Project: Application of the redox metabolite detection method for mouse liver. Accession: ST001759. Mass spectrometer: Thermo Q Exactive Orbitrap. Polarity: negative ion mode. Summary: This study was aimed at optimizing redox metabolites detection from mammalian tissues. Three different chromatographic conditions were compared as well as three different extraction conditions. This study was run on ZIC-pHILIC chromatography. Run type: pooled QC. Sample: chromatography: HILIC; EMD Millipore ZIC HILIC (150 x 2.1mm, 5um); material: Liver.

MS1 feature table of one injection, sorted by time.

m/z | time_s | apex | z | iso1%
211.134 | 757 | 2.5e4 | - | -
130.051 | 757 | 1.9e4 | - | -
125.097 | 757 | 1.7e4 | - | -
183.968 | 760 | 2.3e4 | - | -
145.087 | 760 | 1.8e4 | - | -
225.186 | 760 | 1.5e4 | - | -
90.028 | 760 | 1.5e4 | - | -
344.853 | 762 | 2.5e4 | - | -
235.954 | 762 | 2.4e4 | - | -
242.873 | 762 | 1.9e4 | - | -
372.067 | 762 | 1.6e4 | - | -
198.954 | 764 | 7.0e4 | - | -
140.966 | 764 | 6.1e4 | - | -
93.019 | 764 | 3.2e4 | - | -
194.906 | 764 | 2.7e4 | - | -
255.901 | 764 | 2.4e4 | - | -
119.050 | 764 | 1.6e4 | - | -
240.871 | 766 | 4.1e4 | - | -
326.188 | 766 | 4.1e4 | - | -
237.871 | 766 | 2.9e4 | - | -
239.871 | 766 | 1.9e4 | - | -
163.040 | 766 | 1.6e4 | - | -
176.028 | 768 | 2.2e4 | - | -
179.056 | 768 | 2.0e4 | - | -
126.020 | 768 | 1.9e4 | - | -
234.933 | 768 | 1.7e4 | - | -
346.846 | 768 | 1.5e4 | - | -
238.870 | 770 | 3.4e4 | - | -
306.986 | 770 | 2.5e4 | - | -
220.936 | 771 | 3.3e4 | - | -
221.182 | 771 | 2.9e4 | - | -
234.872 | 771 | 2.6e4 | - | -
187.061 | 771 | 1.9e4 | - | -
236.174 | 771 | 1.8e4 | - | -
179.989 | 771 | 1.7e4 | - | -
236.871 | 771 | 1.7e4 | - | -
145.087 | 773 | 1.8e4 | - | -
83.014 | 773 | 1.7e4 | - | -
221.118 | 773 | 1.6e4 | - | -
280.236 | 774 | 1.5e4 | - | -
232.925 | 775 | 8.8e4 | - | -
195.051 | 775 | 2.3e4 | - | -
125.097 | 775 | 1.9e4 | - | -
162.093 | 775 | 1.7e4 | - | -
130.051 | 777 | 1.6e4 | - | -
233.924 | 777 | 1.5e4 | - | -
159.103 | 779 | 1.9e4 | - | -
239.202 | 779 | 1.5e4 | - | -
294.180 | 781 | 2.9e4 | - | -
266.151 | 781 | 2.2e4 | - | -
125.061 | 781 | 2.1e4 | - | -
194.906 | 781 | 1.8e4 | - | -
247.912 | 781 | 1.7e4 | - | -
196.011 | 781 | 1.6e4 | - | -
143.035 | 784 | 2.4e4 | - | -
145.014 | 784 | 2.1e4 | - | -
212.075 | 784 | 1.6e4 | - | -
145.087 | 784 | 1.6e4 | - | -
298.914 | 786 | 4.6e4 | - | -
116.035 | 786 | 2.2e4 | - | -
149.061 | 786 | 2.2e4 | - | -
123.045 | 786 | 2.0e4 | - | -
156.955 | 786 | 1.8e4 | - | -
308.883 | 786 | 1.6e4 | - | -
176.028 | 788 | 1.8e4 | - | -
257.925 | 788 | 1.8e4 | - | -
166.066 | 788 | 1.6e4 | - | -
464.991 | 788 | 1.6e4 | - | -
368.871 | 788 | 1.6e4 | - | -
108.046 | 788 | 1.6e4 | - | -
278.881 | 790 | 2.3e4 | - | -
166.044 | 790 | 1.8e4 | - | -
170.997 | 790 | 1.5e4 | - | -
151.051 | 790 | 1.5e4 | - | -
362.855 | 792 | 3.5e4 | - | -
123.902 | 792 | 3.4e4 | - | -
144.976 | 792 | 2.8e4 | - | -
126.020 | 792 | 2.0e4 | - | -
168.949 | 792 | 1.9e4 | - | -
186.115 | 792 | 1.5e4 | - | -
166.958 | 795 | 2.8e4 | - | -
137.967 | 795 | 2.6e4 | - | -
118.942 | 795 | 2.1e4 | - | -
360.889 | 795 | 1.9e4 | - | -
213.150 | 795 | 1.7e4 | - | -
141.019 | 795 | 1.7e4 | - | -
194.906 | 797 | 7.0e4 | - | -
174.955 | 797 | 5.0e4 | - | -
296.883 | 797 | 3.9e4 | - | -
400.869 | 797 | 3.8e4 | - | -
179.056 | 797 | 2.1e4 | - | -
168.013 | 797 | 1.9e4 | - | -
97.030 | 797 | 1.9e4 | - | -
182.956 | 797 | 1.6e4 | - | -
113.036 | 797 | 1.6e4 | - | -
178.934 | 797 | 1.5e4 | - | -
246.930 | 799 | 7.3e4 | 1 | 11
224.083 | 799 | 3.4e4 | - | -
221.182 | 799 | 2.5e4 | - | -
140.035 | 799 | 2.2e4 | - | -
182.010 | 799 | 2.2e4 | - | -
132.868 | 799 | 1.6e4 | - | -
288.895 | 799 | 1.6e4 | - | -
167.071 | 799 | 1.5e4 | - | -
253.145 | 799 | 1.5e4 | - | -
194.940 | 801 | 3.9e4 | - | -
294.135 | 801 | 3.3e4 | - | -
135.945 | 801 | 2.6e4 | - | -
167.038 | 801 | 2.3e4 | - | -
165.997 | 801 | 2.1e4 | - | -
83.014 | 801 | 1.7e4 | - | -
139.015 | 801 | 1.7e4 | - | -
130.051 | 801 | 1.5e4 | - | -
93.019 | 803 | 3.9e4 | - | -
235.905 | 803 | 2.6e4 | - | -
227.129 | 803 | 1.7e4 | - | -
292.192 | 803 | 1.6e4 | - | -
123.009 | 806 | 2.5e4 | - | -
310.902 | 806 | 2.0e4 | - | -
166.051 | 806 | 1.7e4 | - | -
306.898 | 808 | 3.2e4 | - | -
329.925 | 808 | 1.8e4 | - | -
167.108 | 808 | 1.5e4 | - | -
434.844 | 810 | 3.1e4 | - | -
207.139 | 810 | 2.0e4 | - | -
234.933 | 810 | 1.5e4 | - | -
149.061 | 810 | 1.5e4 | - | -
431.031 | 810 | 1.5e4 | - | -
288.887 | 812 | 3.4e4 | - | -
163.113 | 812 | 2.0e4 | - | -
158.944 | 812 | 1.9e4 | - | -
192.920 | 812 | 1.9e4 | - | -
130.051 | 812 | 1.9e4 | - | -
244.906 | 814 | 5.9e4 | - | -
312.915 | 814 | 4.4e4 | - | -
223.134 | 814 | 2.2e4 | - | -
416.842 | 814 | 2.0e4 | - | -
139.015 | 814 | 1.7e4 | - | -
108.046 | 814 | 1.6e4 | - | -
257.981 | 814 | 1.5e4 | - | -
134.961 | 814 | 1.5e4 | - | -
239.140 | 817 | 3.2e4 | - | -
126.020 | 817 | 1.8e4 | - | -
156.952 | 817 | 1.5e4 | - | -
313.931 | 819 | 3.4e4 | - | -
94.030 | 819 | 2.0e4 | - | -
105.936 | 821 | 3.1e4 | - | -
163.077 | 821 | 2.3e4 | - | -
410.825 | 822 | 1.8e4 | - | -
188.955 | 823 | 3.0e4 | - | -
96.977 | 825 | 7.3e4 | - | -
96.009 | 825 | 2.1e4 | - | -
96.960 | 825 | 1.9e4 | - | -
428.826 | 825 | 1.5e4 | - | -
296.883 | 827 | 3.9e4 | - | -
235.954 | 827 | 2.3e4 | - | -
247.912 | 827 | 1.9e4 | - | -
162.093 | 827 | 1.6e4 | - | -
213.982 | 830 | 2.8e4 | - | -
211.134 | 830 | 2.3e4 | - | -
160.062 | 830 | 2.1e4 | - | -
176.942 | 830 | 1.7e4 | - | -
291.895 | 830 | 1.5e4 | - | -
388.834 | 830 | 1.5e4 | - | -
96.978 | 832 | 6.1e4 | - | -
280.905 | 832 | 3.6e4 | - | -
201.113 | 832 | 2.1e4 | - | -
116.072 | 834 | 2.1e4 | - | -
369.853 | 834 | 1.7e4 | - | -
97.030 | 836 | 1.7e4 | - | -
108.046 | 838 | 1.8e4 | - | -
94.030 | 838 | 1.6e4 | - | -
395.969 | 841 | 7.2e4 | - | -
96.977 | 841 | 5.8e4 | - | -
116.929 | 841 | 5.3e4 | - | -
306.985 | 841 | 3.4e4 | - | -
396.961 | 841 | 3.1e4 | - | -
221.155 | 841 | 1.8e4 | - | -
139.051 | 841 | 1.5e4 | - | -
206.047 | 841 | 1.5e4 | - | -
346.877 | 842 | 2.3e4 | - | -
142.051 | 842 | 2.0e4 | - | -
130.051 | 842 | 1.8e4 | - | -
131.071 | 844 | 3.2e4 | - | -
141.056 | 844 | 2.0e4 | - | -
214.934 | 844 | 1.6e4 | - | -
150.938 | 844 | 1.5e4 | - | -
223.077 | 844 | 1.5e4 | - | -
284.268 | 845 | 2.8e4 | - | -
157.051 | 845 | 2.1e4 | - | -
257.925 | 845 | 2.0e4 | - | -
185.091 | 845 | 1.8e4 | - | -
166.044 | 845 | 1.6e4 | - | -
149.061 | 845 | 1.6e4 | - | -
113.036 | 845 | 1.5e4 | - | -
199.134 | 847 | 2.5e4 | - | -
168.949 | 847 | 1.6e4 | - | -
234.933 | 847 | 1.5e4 | - | -
352.894 | 848 | 2.7e4 | - | -
201.077 | 848 | 1.5e4 | - | -
146.102 | 850 | 1.9e4 | - | -
197.958 | 850 | 1.8e4 | - | -
265.164 | 850 | 1.7e4 | - | -
105.056 | 850 | 1.7e4 | - | -
235.954 | 850 | 1.6e4 | - | -
123.009 | 851 | 2.1e4 | - | -
503.055 | 853 | 6.6e4 | - | -
115.004 | 853 | 6.3e4 | - | -
124.007 | 853 | 5.1e4 | - | -
195.051 | 853 | 4.4e4 | - | -
286.060 | 853 | 4.0e4 | - | -
86.000 | 853 | 3.2e4 | - | -
137.967 | 853 | 3.1e4 | - | -
346.056 | 853 | 3.1e4 | - | -
267.233 | 853 | 2.7e4 | - | -
259.984 | 853 | 2.6e4 | - | -
304.061 | 853 | 2.5e4 | - | -
340.125 | 853 | 2.5e4 | - | -
458.902 | 853 | 2.4e4 | - | -
116.035 | 853 | 2.3e4 | - | -
152.989 | 853 | 2.3e4 | - | -
141.019 | 853 | 2.2e4 | - | -
362.993 | 853 | 2.1e4 | - | -
179.056 | 853 | 2.0e4 | - | -
426.938 | 853 | 1.9e4 | - | -
105.989 | 853 | 1.7e4 | - | -
260.993 | 853 | 1.7e4 | - | -
275.013 | 853 | 1.6e4 | - | -
460.901 | 853 | 1.6e4 | - | -
227.129 | 853 | 1.6e4 | - | -
364.991 | 854 | 2.4e4 | - | -
145.014 | 854 | 3.8e4 | - | -
416.948 | 854 | 2.4e4 | - | -
168.961 | 854 | 1.5e4 | - | -
145.087 | 856 | 2.1e4 | - | -
168.013 | 857 | 2.7e4 | - | -
86.025 | 857 | 2.3e4 | - | -
96.985 | 857 | 1.9e4 | - | -
156.955 | 857 | 1.8e4 | - | -
163.077 | 857 | 1.7e4 | - | -
153.031 | 857 | 1.7e4 | - | -
253.144 | 857 | 1.7e4 | - | -
162.093 | 857 | 1.6e4 | - | -
240.059 | 857 | 1.5e4 | - | -
96.977 | 859 | 6.6e4 | - | -
152.035 | 859 | 3.4e4 | - | -
308.883 | 859 | 2.1e4 | - | -
223.134 | 859 | 2.1e4 | - | -
158.944 | 859 | 1.8e4 | - | -
197.155 | 859 | 1.7e4 | - | -
116.072 | 859 | 1.5e4 | - | -
276.901 | 860 | 1.6e4 | - | -
190.919 | 860 | 3.9e4 | - | -
167.038 | 860 | 2.1e4 | - | -
142.051 | 860 | 1.9e4 | - | -
119.050 | 860 | 1.9e4 | - | -
118.942 | 860 | 1.6e4 | - | -
114.020 | 862 | 2.3e4 | - | -
123.020 | 862 | 1.9e4 | - | -
224.916 | 862 | 1.6e4 | - | -
170.997 | 862 | 1.5e4 | - | -
196.936 | 863 | 3.2e4 | - | -
109.041 | 863 | 3.2e4 | - | -
143.035 | 863 | 3.2e4 | - | -
169.098 | 863 | 2.5e4 | - | -
130.051 | 863 | 2.2e4 | - | -
151.051 | 863 | 2.1e4 | - | -
183.968 | 863 | 2.0e4 | - | -
173.118 | 863 | 1.9e4 | - | -
364.992 | 863 | 1.6e4 | - | -
297.883 | 865 | 2.7e4 | - | -
111.045 | 865 | 2.7e4 | - | -
503.055 | 865 | 2.6e4 | - | -
160.062 | 865 | 2.4e4 | - | -
212.075 | 865 | 1.9e4 | - | -
207.139 | 865 | 1.5e4 | - | -
233.191 | 865 | 1.5e4 | - | -
458.903 | 866 | 2.5e4 | - | -
116.072 | 866 | 2.1e4 | - | -
166.023 | 866 | 2.0e4 | - | -
179.989 | 866 | 1.6e4 | - | -
256.891 | 868 | 5.4e4 | - | -
125.061 | 868 | 2.0e4 | - | -
310.878 | 869 | 4.1e4 | - | -
192.920 | 869 | 1.6e4 | - | -
198.990 | 869 | 1.6e4 | - | -
236.174 | 869 | 1.5e4 | - | -
223.077 | 869 | 1.5e4 | - | -
211.134 | 871 | 2.6e4 | - | -
295.885 | 871 | 2.0e4 | - | -
182.010 | 872 | 2.6e4 | - | -
255.901 | 872 | 2.0e4 | - | -
149.061 | 872 | 1.6e4 | - | -
268.925 | 874 | 2.8e4 | - | -
105.056 | 874 | 2.2e4 | - | -
86.000 | 874 | 1.7e4 | - | -
165.997 | 874 | 1.7e4 | - | -
192.103 | 874 | 1.6e4 | - | -
119.050 | 874 | 1.5e4 | - | -
130.096 | 875 | 2.1e4 | - | -
133.066 | 877 | 2.1e4 | - | -
96.977 | 878 | 6.4e4 | - | -
93.019 | 880 | 4.2e4 | - | -
138.942 | 880 | 2.8e4 | - | -
151.077 | 880 | 2.5e4 | - | -
247.912 | 880 | 2.2e4 | - | -
213.143 | 880 | 2.1e4 | - | -
235.905 | 880 | 1.9e4 | - | -
187.061 | 880 | 1.8e4 | - | -
140.035 | 880 | 1.8e4 | - | -
166.066 | 880 | 1.7e4 | - | -
236.174 | 880 | 1.6e4 | - | -
234.933 | 880 | 1.5e4 | - | -
223.134 | 881 | 2.5e4 | - | -
96.985 | 881 | 2.2e4 | - | -
108.045 | 881 | 1.8e4 | - | -
249.171 | 881 | 1.6e4 | - | -
248.928 | 881 | 1.5e4 | - | -
503.054 | 883 | 1.5e4 | - | -
306.985 | 883 | 4.7e4 | - | -
224.083 | 883 | 3.3e4 | - | -
235.954 | 883 | 2.3e4 | - | -
257.981 | 883 | 2.3e4 | - | -
166.044 | 883 | 1.9e4 | - | -
223.077 | 883 | 1.6e4 | - | -
198.990 | 883 | 1.5e4 | - | -
410.960 | 884 | 1.8e4 | - | -
220.147 | 884 | 3.7e4 | - | -
145.014 | 884 | 2.6e4 | - | -
125.097 | 884 | 2.3e4 | - | -
126.020 | 884 | 1.8e4 | - | -
86.000 | 884 | 1.6e4 | - | -
431.031 | 884 | 1.5e4 | - | -
221.182 | 886 | 3.4e4 | - | -
176.942 | 886 | 1.7e4 | - | -
150.938 | 886 | 1.6e4 | - | -
410.837 | 886 | 1.5e4 | - | -
126.056 | 886 | 1.5e4 | - | -
158.976 | 887 | 2.3e4 | - | -
280.207 | 887 | 1.6e4 | - | -
102.064 | 887 | 1.5e4 | - | -
255.901 | 889 | 2.5e4 | - | -
199.098 | 889 | 2.5e4 | - | -
265.164 | 889 | 2.4e4 | - | -
130.087 | 889 | 2.2e4 | - | -
119.050 | 889 | 1.8e4 | - | -
197.958 | 889 | 1.7e4 | - | -
225.150 | 889 | 1.7e4 | - | -
141.019 | 889 | 1.5e4 | - | -
118.942 | 890 | 2.1e4 | - | -
239.202 | 890 | 1.8e4 | - | -
416.948 | 890 | 1.7e4 | - | -
149.061 | 890 | 1.5e4 | - | -
416.843 | 892 | 2.1e4 | - | -
179.056 | 892 | 1.8e4 | - | -
96.977 | 893 | 6.8e4 | - | -
96.960 | 893 | 2.2e4 | - | -
213.150 | 893 | 1.7e4 | - | -
201.077 | 893 | 1.7e4 | - | -
225.186 | 893 | 1.6e4 | - | -
130.051 | 895 | 2.2e4 | - | -
97.030 | 895 | 1.7e4 | - | -
118.009 | 895 | 1.7e4 | - | -
168.949 | 895 | 1.7e4 | - | -
179.989 | 895 | 1.5e4 | - | -
93.019 | 896 | 3.4e4 | - | -
159.103 | 896 | 2.8e4 | - | -
162.093 | 896 | 2.3e4 | - | -
173.118 | 896 | 2.0e4 | - | -
163.077 | 896 | 1.5e4 | - | -
150.938 | 896 | 1.5e4 | - | -
247.171 | 898 | 1.5e4 | - | -
259.921 | 898 | 1.5e4 | - | -
306.986 | 899 | 4.7e4 | - | -
396.961 | 899 | 4.5e4 | - | -
176.028 | 899 | 4.2e4 | - | -
234.945 | 899 | 2.3e4 | - | -
165.997 | 899 | 1.6e4 | - | -
168.961 | 899 | 1.6e4 | - | -
134.986 | 899 | 1.5e4 | - | -
192.920 | 899 | 1.5e4 | - | -
127.040 | 901 | 3.0e4 | - | -
83.014 | 901 | 2.7e4 | - | -
123.009 | 901 | 1.8e4 | - | -
236.174 | 901 | 1.7e4 | - | -
315.058 | 901 | 1.7e4 | - | -
330.872 | 901 | 1.6e4 | - | -
182.956 | 901 | 1.6e4 | - | -
133.066 | 902 | 1.9e4 | - | -
166.066 | 902 | 1.5e4 | - | -
350.870 | 904 | 3.0e4 | - | -
235.905 | 904 | 2.3e4 | - | -
236.105 | 904 | 1.5e4 | - | -
414.846 | 906 | 1.7e4 | - | -
221.118 | 906 | 1.6e4 | - | -
223.077 | 906 | 1.5e4 | - | -
298.047 | 907 | 2.7e4 | - | -
173.082 | 909 | 3.0e4 | - | -
464.991 | 909 | 1.9e4 | - | -
266.151 | 909 | 1.6e4 | - | -
